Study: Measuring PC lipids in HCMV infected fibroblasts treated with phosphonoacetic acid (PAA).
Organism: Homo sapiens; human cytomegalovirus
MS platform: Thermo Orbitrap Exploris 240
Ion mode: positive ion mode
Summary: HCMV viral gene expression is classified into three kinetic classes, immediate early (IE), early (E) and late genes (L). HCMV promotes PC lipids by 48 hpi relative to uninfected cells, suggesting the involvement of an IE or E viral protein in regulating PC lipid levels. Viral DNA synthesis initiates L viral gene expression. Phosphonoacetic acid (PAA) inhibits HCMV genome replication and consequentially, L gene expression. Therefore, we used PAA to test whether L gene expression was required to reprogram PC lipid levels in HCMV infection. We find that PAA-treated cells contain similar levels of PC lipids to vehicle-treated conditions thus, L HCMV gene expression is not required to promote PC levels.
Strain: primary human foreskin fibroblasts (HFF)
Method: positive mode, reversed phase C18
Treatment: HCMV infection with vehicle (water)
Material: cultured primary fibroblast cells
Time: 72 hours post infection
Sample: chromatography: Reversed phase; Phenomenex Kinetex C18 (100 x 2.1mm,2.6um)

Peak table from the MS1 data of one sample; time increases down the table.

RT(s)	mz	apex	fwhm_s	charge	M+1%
144	715.0333	7.4e4	17	-	-
145	636.1660	1.0e5	24	1	57
146	659.0717	1.1e5	13	-	-
146	644.4576	7.4e4	24	-	-
146	700.2535	7.0e4	15	-	-
147	516.1413	8.2e4	20	-	-
150	274.0943	2.6e5	38	-	-
155	225.2092	8.4e4	37	-	-
156	732.5467	4.8e5	20	1	40
157	616.1766	8.5e4	37	-	-
160	830.2287	1.9e5	21	1	47
162	467.8371	1.3e5	4	-	-
166	513.8424	3.4e5	4	-	-
166	485.8113	2.0e5	4	-	-
166	467.8369	1.9e5	4	-	-
166	471.7955	1.7e5	5	-	-
166	470.8115	1.5e5	4	-	-
166	453.7851	1.4e5	4	-	-
166	439.8057	1.2e5	4	-	-
166	511.8473	9.2e4	3	-	-
166	481.8889	9.0e4	4	-	-
166	350.9823	7.9e4	5	-	-
171	790.5886	2.0e5	25	-	-
178	389.1115	1.4e5	24	-	-
178	791.5920	8.9e4	25	1	29
185	513.8425	4.0e5	7	1	12
185	485.8112	2.1e5	7	1	13
185	313.1434	1.5e5	35	1	23
185	453.7848	1.4e5	7	-	-
185	471.7956	1.3e5	9	1	21
185	467.8370	1.2e5	10	-	-
185	470.8116	1.2e5	6	1	18
185	439.8057	8.9e4	8	-	-
185	511.8469	7.9e4	6	-	-
185	796.5418	7.7e4	31	1	50
186	345.1849	1.2e5	30	-	-
188	752.5156	1.1e5	29	1	61
191	282.2791	1.4e5	55	-	-
191	448.3269	9.0e4	24	-	-
191	267.1719	8.1e4	29	-	-
192	361.2221	2.6e5	27	1	21
192	708.4893	1.5e5	28	-	-
193	665.4666	7.6e4	26	1	26
195	439.8057	4.6e5	4	1	9
195	481.8891	2.8e5	4	1	17
195	620.4367	2.4e5	29	1	31
195	408.7872	2.4e5	5	-	-
195	469.8000	1.4e5	5	-	-
195	363.7897	1.4e5	4	-	-
195	465.8418	1.3e5	4	-	-
195	425.8266	1.3e5	4	-	-
195	489.8061	1.1e5	4	-	-
195	570.7123	1.1e5	4	-	-
195	848.6304	9.9e4	23	-	-
195	437.8107	8.4e4	4	-	-
195	468.8393	8.1e4	5	-	-
195	485.8472	7.2e4	12	-	-
195	426.7978	7.0e4	5	-	-
196	333.3345	1.4e5	54	-	-
196	462.3426	1.1e5	20	-	-
197	383.2041	1.6e5	30	1	24
197	420.2956	8.3e4	26	-	-
197	300.2896	7.6e4	57	-	-
197	577.4139	7.0e4	23	-	-
200	332.3312	5.6e5	51	-	-
200	576.4104	1.9e5	29	-	-
200	664.4629	1.8e5	28	-	-
200	532.3842	1.7e5	26	1	37
200	709.4927	7.0e4	19	-	-
201	350.9825	7.8e5	4	1	11
201	467.8371	7.0e5	4	1	11
201	531.8532	6.0e5	4	-	-
201	573.9001	4.9e5	4	1	19
201	483.8159	4.9e5	4	-	-
201	379.0138	4.2e5	4	1	14
201	545.8687	3.8e5	4	-	-
201	468.8164	3.6e5	4	-	-
201	503.8220	3.6e5	4	-	-
201	451.7896	2.9e5	4	-	-
201	322.9511	2.9e5	4	-	-
201	453.8579	2.4e5	5	-	-
201	530.8694	2.2e5	4	-	-
201	488.8224	2.1e5	5	-	-
201	469.8002	2.1e5	4	-	-
201	399.2507	1.7e5	29	1	19
201	465.8418	1.6e5	4	-	-
201	521.7726	1.6e5	4	-	-
201	365.0344	1.6e5	4	-	-
201	393.0658	1.6e5	4	-	-
201	570.7123	1.5e5	5	-	-
201	489.8062	1.5e5	4	-	-
201	507.7933	1.4e5	4	-	-
201	517.8372	1.3e5	5	-	-
201	468.3083	1.2e5	45	1	24
201	529.8577	1.1e5	5	-	-
201	502.8381	1.1e5	3	-	-
201	581.8299	1.1e5	4	-	-
201	509.8505	1.0e5	6	-	-
201	481.8174	1.0e5	4	-	-
201	348.9871	8.6e4	4	-	-
201	571.9044	8.5e4	5	-	-
201	487.8378	8.0e4	8	-	-
201	330.8446	7.4e4	5	-	-
201	220.0392	7.3e4	4	-	-
201	521.8452	6.9e4	5	-	-
205	488.3582	1.1e5	33	-	-
211	441.3339	1.1e5	53	-	-
218	786.2028	3.3e5	41	1	52
223	470.8116	2.2e5	4	-	-
230	485.8112	3.9e5	9	-	-
230	471.7956	2.3e5	19	1	11
230	467.8369	2.2e5	21	-	-
230	439.8057	1.5e5	19	-	-
230	503.8218	7.5e4	19	-	-
236	513.8425	5.8e5	18	1	16
236	470.8115	2.2e5	5	-	-
236	453.7849	1.8e5	15	1	12
236	350.9823	1.1e5	29	-	-
236	511.8471	1.0e5	9	-	-
237	379.0138	1.0e5	9	-	-
237	481.8891	1.0e5	21	1	22
237	453.8578	8.6e4	15	1	27
237	408.7872	8.2e4	6	-	-
237	531.8532	6.9e4	9	-	-
238	494.3240	3.6e5	40	-	-
246	791.1583	1.1e5	40	1	52
250	389.1115	7.4e4	26	-	-
251	495.3275	1.1e5	42	-	-
251	302.3054	7.1e4	27	-	-
253	503.2962	1.8e5	23	-	-
253	983.2000	1.1e5	16	-	-
254	546.2565	8.3e4	18	1	29
255	978.2448	2.4e5	17	1	56
257	502.2927	7.2e5	20	-	-
257	526.2927	2.1e5	19	-	-
257	372.3472	1.6e5	21	1	28
257	520.3399	1.5e5	24	1	37
258	1170.2866	1.8e5	14	1	77
258	984.2038	7.4e4	15	-	-
259	732.5472	9.8e4	16	-	-
261	688.5205	1.3e5	15	-	-
262	311.1793	1.3e5	19	1	32
263	600.4679	2.4e5	14	1	34
265	644.4943	2.1e5	13	1	38
265	360.3625	1.8e5	16	1	31
265	337.1562	8.7e4	12	-	-
265	508.3396	9.7e4	17	-	-
266	556.4417	2.4e5	14	1	36
267	228.2322	2.8e5	26	-	-
267	374.2478	1.0e5	13	-	-
267	346.3315	7.4e4	11	-	-
268	309.2059	8.2e4	38	-	-
269	512.4155	3.0e5	14	1	29
269	468.3893	2.4e5	13	1	40
269	528.3085	2.4e5	22	1	36
269	297.0824	1.1e5	36	-	-
269	299.0617	1.1e5	17	-	-
270	446.4205	9.7e4	19	-	-
270	416.2948	7.7e4	13	-	-
271	402.3942	2.7e5	14	1	35
272	303.2530	8.6e4	13	-	-
273	454.2927	3.4e5	13	1	22
273	377.3263	2.1e5	14	-	-
273	394.3528	1.8e5	16	-	-
273	424.3633	1.5e5	13	1	33
273	330.3367	1.3e5	17	-	-
273	804.4895	7.1e4	29	-	-
273	519.3249	6.8e4	18	-	-
274	325.2349	3.9e5	14	1	23
274	319.2267	9.1e4	11	-	-
274	476.2746	8.7e4	14	-	-
274	363.2894	8.6e4	11	-	-
274	399.2506	8.2e4	21	-	-
274	790.5889	7.7e4	8	-	-
275	546.3554	2.5e5	15	1	38
275	505.3119	1.5e5	15	-	-
275	548.2723	8.7e4	13	-	-
275	279.2487	6.9e4	12	-	-
275	363.3105	6.8e4	20	-	-
276	339.2893	2.0e5	14	1	27
276	285.2423	1.9e5	14	-	-
276	848.5158	1.1e5	13	-	-
276	1363.3338	7.8e4	12	-	-
276	226.1995	7.2e4	30	-	-
277	358.3680	1.3e5	13	-	-
277	281.0511	9.0e4	39	-	-
277	288.9219	8.1e4	16	-	-
277	372.2168	7.8e4	22	-	-
278	504.3084	5.0e5	14	-	-
278	746.5634	1.1e5	12	1	47
279	518.3215	2.8e5	16	-	-
279	429.3185	2.4e5	11	1	23
279	491.3605	2.4e5	13	-	-
279	343.2114	1.5e5	13	-	-
279	702.5360	1.5e5	13	1	43
280	269.0994	2.2e5	12	-	-
280	658.5100	1.8e5	12	1	50
280	524.2723	1.7e5	18	1	32
280	275.2580	1.5e5	12	-	-
280	623.3168	8.2e4	9	-	-
